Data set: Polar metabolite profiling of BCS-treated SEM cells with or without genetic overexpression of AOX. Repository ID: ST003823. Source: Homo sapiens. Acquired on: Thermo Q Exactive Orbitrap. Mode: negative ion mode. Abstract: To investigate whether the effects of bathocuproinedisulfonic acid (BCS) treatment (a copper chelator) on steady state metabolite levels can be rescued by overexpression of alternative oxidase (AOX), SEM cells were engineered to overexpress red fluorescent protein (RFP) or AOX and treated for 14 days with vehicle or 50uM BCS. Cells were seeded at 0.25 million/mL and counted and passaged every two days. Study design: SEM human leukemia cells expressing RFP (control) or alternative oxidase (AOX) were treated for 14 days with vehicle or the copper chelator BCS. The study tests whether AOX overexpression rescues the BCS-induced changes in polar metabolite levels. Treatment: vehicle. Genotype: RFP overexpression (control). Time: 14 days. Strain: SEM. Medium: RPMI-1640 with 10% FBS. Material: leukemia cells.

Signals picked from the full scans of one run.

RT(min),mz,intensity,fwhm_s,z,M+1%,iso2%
7.48,257.981,1.4e7,3,1,13,12
7.48,306.985,6.2e6,3,1,11,7
7.48,152.989,2.3e6,6,-,-,-
7.48,105.019,2.2e6,13,-,-,-
7.48,138.986,2.0e6,6,-,-,-
7.48,169.992,1.6e6,6,-,-,-
7.55,190.094,2.9e6,12,-,-,-
7.55,180.067,1.8e6,12,1,9,-
7.55,219.175,1.8e6,57,-,-,-
7.58,94.981,2.7e6,12,-,-,-
7.60,394.965,2.7e7,6,1,17,8
7.60,257.981,4.2e6,3,1,13,14
7.60,306.985,2.3e6,6,1,11,9
7.73,91.022,2.3e6,50,1,2,-
7.75,394.965,2.3e7,3,1,16,8
7.75,257.981,3.9e6,3,1,14,15
7.75,306.985,2.5e6,3,1,12,8
7.75,364.991,1.6e6,3,-,-,-
7.93,130.015,2.8e6,24,1,4,-
7.98,363.038,3.7e6,16,1,12,3
8.00,381.049,2.0e6,15,-,-,-
8.01,94.981,3.1e6,32,-,-,-
8.06,96.970,1.9e6,8,-,-,-
8.06,145.014,1.6e6,14,-,-,-
8.11,335.043,3.2e7,6,1,12,3
8.11,334.047,8.4e6,6,-,-,-
8.11,257.981,5.1e6,2,1,13,11
8.11,99.009,2.4e6,15,-,-,-
8.13,394.966,3.9e7,3,1,18,11
8.13,306.986,3.5e6,3,1,15,8
8.13,364.991,1.4e6,3,-,-,-
8.13,355.052,5.1e6,15,1,14,-
8.15,337.059,4.2e6,8,1,11,1
8.18,163.025,7.6e7,12,1,5,1
8.18,103.004,1.9e7,12,1,3,1
8.21,307.048,2.7e7,9,1,9,2
8.21,165.040,2.0e7,10,1,5,1
8.21,306.052,6.7e6,9,-,-,-
8.21,309.064,5.8e6,7,1,9,3
8.23,327.057,4.0e6,10,1,12,4
8.23,135.030,8.2e7,9,1,4,1
8.26,279.053,3.6e7,6,1,9,2
8.26,173.009,1.1e7,26,1,7,1
8.26,278.057,8.9e6,6,-,-,-
8.26,245.043,3.9e6,9,1,7,3
8.26,112.988,1.5e6,6,-,-,-
8.28,226.996,4.6e7,13,1,7,33
8.28,142.999,1.3e7,15,1,5,-
8.28,208.986,6.6e6,21,1,6,31
8.28,99.009,5.2e6,6,-,-,-
8.28,320.998,4.6e6,9,1,7,9
8.28,96.970,4.5e6,16,-,-,-
8.28,147.030,3.6e6,71,-,-,-
8.28,226.012,2.0e6,25,1,11,39
8.28,89.024,1.5e6,47,-,-,-
8.28,316.991,1.4e6,10,-,-,-
8.31,115.004,7.1e6,6,-,-,-
8.31,87.009,2.4e6,7,-,-,-
8.31,98.967,1.7e6,26,-,-,-
8.33,249.025,1.4e6,13,1,8,-
8.36,145.014,3.1e8,10,1,6,1
8.36,174.041,2.9e6,18,1,7,-
8.38,190.036,9.5e6,15,1,6,2
8.38,291.036,3.5e6,7,1,10,3
8.38,180.991,3.4e6,9,-,-,-
8.38,87.009,3.3e6,6,1,5,-
8.38,214.996,2.8e6,9,-,-,-
8.38,337.041,2.6e6,7,1,10,3
8.38,161.009,2.2e6,12,-,-,-
8.38,71.014,1.9e6,7,-,-,-
8.43,391.033,3.4e6,8,1,15,3
8.71,195.051,3.3e6,12,1,7,-
8.71,94.981,3.3e6,20,-,-,-
8.73,339.074,6.1e6,8,-,-,-
8.73,338.078,1.4e6,8,-,-,-
8.74,165.040,2.6e7,13,1,5,1
8.76,168.012,5.9e6,13,1,8,4
8.76,365.054,3.2e6,13,1,13,-
8.76,383.064,1.4e6,12,1,11,-
8.79,130.051,2.7e6,12,1,5,-
8.81,331.072,4.1e6,68,1,13,-
8.83,383.047,2.2e6,7,1,13,-
8.86,94.981,3.6e6,13,-,-,-
8.88,191.020,1.8e7,15,1,7,1
8.88,101.024,2.1e6,43,-,-,-
8.88,89.024,1.7e6,27,-,-,-
8.88,124.007,1.5e6,4,-,-,-
8.91,367.052,9.9e6,9,1,13,4
8.91,375.038,5.9e6,4,1,12,2
8.91,189.004,2.1e6,10,-,-,-
8.91,393.048,1.9e6,6,1,19,4
8.91,119.035,1.6e6,9,-,-,-
8.93,374.042,1.6e6,11,-,-,-
8.93,117.019,1.7e6,61,-,-,-
8.93,365.036,1.6e6,6,1,17,-
8.96,359.043,3.2e7,34,1,13,-
8.96,358.047,7.7e6,24,-,-,-
8.96,71.014,2.4e6,7,-,-,-
8.98,394.965,2.3e7,3,1,17,9
8.98,306.985,1.9e6,4,-,-,-
